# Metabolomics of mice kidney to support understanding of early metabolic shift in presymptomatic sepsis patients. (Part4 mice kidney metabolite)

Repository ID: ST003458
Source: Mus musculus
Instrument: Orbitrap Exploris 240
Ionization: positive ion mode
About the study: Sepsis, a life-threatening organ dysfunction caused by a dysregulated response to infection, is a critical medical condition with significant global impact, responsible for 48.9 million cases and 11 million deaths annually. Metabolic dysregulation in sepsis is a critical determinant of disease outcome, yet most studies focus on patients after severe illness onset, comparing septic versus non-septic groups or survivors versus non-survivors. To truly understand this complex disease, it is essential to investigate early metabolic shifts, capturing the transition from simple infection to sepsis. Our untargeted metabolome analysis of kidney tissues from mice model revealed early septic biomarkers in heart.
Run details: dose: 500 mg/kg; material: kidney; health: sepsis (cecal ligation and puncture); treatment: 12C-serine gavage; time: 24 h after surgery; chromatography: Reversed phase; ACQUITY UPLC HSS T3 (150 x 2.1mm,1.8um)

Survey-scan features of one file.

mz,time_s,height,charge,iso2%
411.201,414,1.5e6,-,-
267.132,414,1.4e6,-,-
631.003,414,1.4e6,3,-
571.319,414,1.3e6,2,-
200.128,414,1.2e6,-,-
596.797,414,1.1e6,-,-
359.229,414,1.0e6,-,-
352.166,414,9.9e5,-,-
581.325,414,9.0e5,2,-
675.836,414,8.3e5,-,-
679.181,414,7.9e5,-,-
848.727,414,6.4e5,-,-
395.227,414,6.2e5,-,-
679.382,414,5.5e5,-,-
847.944,414,5.4e5,-,-
678.357,414,5.0e5,-,-
678.557,414,4.6e5,-,-
216.123,414,4.5e5,-,-
472.256,414,4.5e5,-,-
530.355,415,1.9e6,-,-
456.282,415,1.3e6,-,-
331.163,415,1.0e6,-,-
492.316,415,1.0e6,2,-
452.761,415,8.2e5,-,-
848.477,415,7.0e5,2,-
332.218,415,6.8e5,-,-
407.229,415,6.7e5,-,-
472.788,415,6.3e5,-,-
564.283,415,4.8e5,-,-
478.265,415,3.8e5,-,-
636.312,415,2.2e6,1,-
784.753,415,1.5e6,3,-
511.347,415,1.0e6,-,-
72.080,415,9.0e5,-,-
540.843,415,7.9e5,-,-
553.361,415,7.8e5,-,-
696.434,415,7.6e5,-,-
283.142,415,6.4e5,-,-
687.389,415,5.4e5,-,-
548.326,415,5.2e5,-,-
185.165,415,4.2e5,-,-
599.356,415,4.2e5,-,-
650.349,416,1.5e6,-,-
628.367,416,1.4e6,1,-
340.163,416,9.6e5,-,-
717.150,416,6.5e5,-,-
360.213,416,6.2e5,-,-
431.250,416,6.1e5,-,-
583.321,416,5.8e5,-,-
732.060,416,5.8e5,-,-
656.017,416,5.6e5,3,-
642.979,416,5.5e5,-,-
374.229,416,4.6e5,-,-
842.831,416,4.5e5,-,-
619.324,416,4.4e5,-,-
842.632,416,3.9e5,-,-
435.260,417,2.3e6,1,-
343.165,417,2.0e6,-,-
572.330,417,2.0e6,2,-
877.980,417,1.0e6,-,-
684.889,417,1.0e6,2,-
276.181,417,1.0e6,-,-
877.730,417,9.4e5,-,-
702.586,417,9.3e5,-,-
537.293,417,9.0e5,2,-
417.271,417,8.9e5,-,-
439.253,417,7.7e5,-,-
764.398,417,7.1e5,1,-
613.542,417,6.6e5,-,-
747.608,417,6.5e5,-,-
457.242,417,6.5e5,-,-
684.639,417,6.1e5,2,-
717.401,417,5.6e5,-,-
578.328,417,5.5e5,-,-
716.900,417,3.6e5,-,-
878.481,417,3.6e5,-,-
109.101,417,3.5e5,-,-
759.652,417,2.4e6,2,-
662.857,417,2.1e6,2,-
829.897,417,1.9e6,2,-
759.402,417,1.6e6,2,-
613.742,417,1.1e6,-,-
766.925,417,1.1e6,2,-
702.387,417,1.0e6,-,-
767.176,417,9.1e5,-,-
613.943,417,7.3e5,-,-
702.186,417,6.2e5,-,-
750.862,417,6.0e5,2,-
614.143,417,5.5e5,-,-
702.786,417,5.4e5,-,-
553.600,417,4.9e5,3,-
379.249,417,4.4e5,-,-
498.804,417,4.4e5,2,-
381.210,417,4.3e5,-,-
227.175,417,4.0e5,-,-
741.077,417,3.8e5,3,-
544.346,418,1.2e6,-,-
473.237,418,1.2e6,1,-
180.102,418,1.1e6,-,-
662.352,418,1.0e6,-,-
529.922,418,1.0e6,3,-
380.218,418,7.1e5,-,-
394.234,418,5.8e5,-,-
626.596,418,5.3e5,-,-
500.263,418,4.7e5,-,-
626.346,418,4.5e5,2,-
451.255,419,1.7e6,-,-
301.153,419,1.5e6,1,-
459.222,419,1.5e6,-,-
437.242,419,1.4e6,-,-
391.177,419,9.2e5,-,-
933.466,419,8.6e5,-,-
933.406,419,8.6e5,-,-
453.248,419,6.8e5,-,-
933.231,419,6.5e5,-,-
203.139,419,5.1e5,-,-
933.699,419,5.1e5,-,-
933.640,419,4.3e5,-,-
712.873,419,4.0e5,-,-
933.524,419,3.8e5,-,-
589.983,419,3.8e5,3,-
435.240,419,2.3e6,2,-
500.345,419,1.5e6,-,-
311.143,419,1.4e6,-,-
569.378,419,1.3e6,2,-
933.346,419,9.0e5,-,-
610.939,419,8.7e5,-,-
763.673,419,8.2e5,-,-
366.203,419,6.5e5,-,-
401.262,419,6.1e5,-,-
763.924,419,5.7e5,-,-
933.583,419,5.6e5,-,-
623.866,419,4.9e5,-,-
611.340,419,4.7e5,-,-
610.739,419,4.6e5,-,-
408.251,419,4.1e5,-,-
636.872,419,3.8e5,-,-
763.248,420,2.7e6,-,-
826.852,420,2.7e6,-,-
826.769,420,2.4e6,-,-
763.556,420,2.2e6,-,-
174.112,420,2.1e6,-,-
901.928,420,2.0e6,-,-
763.480,420,2.0e6,-,-
76.039,420,1.8e6,-,-
196.094,420,1.7e6,-,-
902.019,420,1.7e6,-,-
826.686,420,1.7e6,3,-
763.326,420,1.6e6,-,-
827.102,420,1.6e6,-,-
213.160,420,1.5e6,-,-
827.185,420,1.5e6,-,-
519.600,420,1.4e6,3,-
902.111,420,1.3e6,-,-
901.838,420,1.2e6,-,-
763.097,420,1.2e6,-,-
320.207,420,1.1e6,-,-
708.946,420,1.0e6,-,-
902.204,420,9.5e5,-,-
901.748,420,9.5e5,-,-
778.896,420,9.0e5,2,-
763.634,420,8.4e5,-,-
336.192,420,7.8e5,-,-
709.017,420,7.5e5,-,-
611.139,420,7.3e5,-,-
709.089,420,7.0e5,-,-
826.604,420,6.9e5,-,-
686.372,420,6.7e5,-,-
902.294,420,6.5e5,-,-
481.259,420,6.5e5,-,-
557.283,420,6.3e5,2,-
506.295,420,5.3e5,-,-
721.384,420,5.2e5,2,-
748.954,420,4.6e5,-,-
486.329,420,4.1e5,-,-
354.200,420,3.9e5,-,-
828.599,420,3.8e5,-,-
831.431,420,3.6e5,-,-
352.166,421,1.8e6,-,-
763.404,421,1.8e6,-,-
583.650,421,1.7e6,3,-
708.873,421,1.0e6,-,-
801.385,421,9.7e5,2,-
302.208,421,8.1e5,-,-
874.972,421,7.9e5,2,-
324.190,421,7.5e5,-,-
827.268,421,7.2e5,-,-
736.397,421,5.9e5,3,-
708.406,421,5.2e5,-,-
514.372,421,5.0e5,-,-
708.731,421,4.9e5,2,-
765.017,421,4.4e5,-,-
837.410,421,4.2e5,-,-
535.803,421,3.9e5,2,-
421.245,421,3.6e5,-,-
391.201,421,2.3e6,-,-
627.350,421,2.3e6,-,-
413.183,421,2.3e6,-,-
783.435,421,2.2e6,2,-
626.949,421,1.6e6,-,-
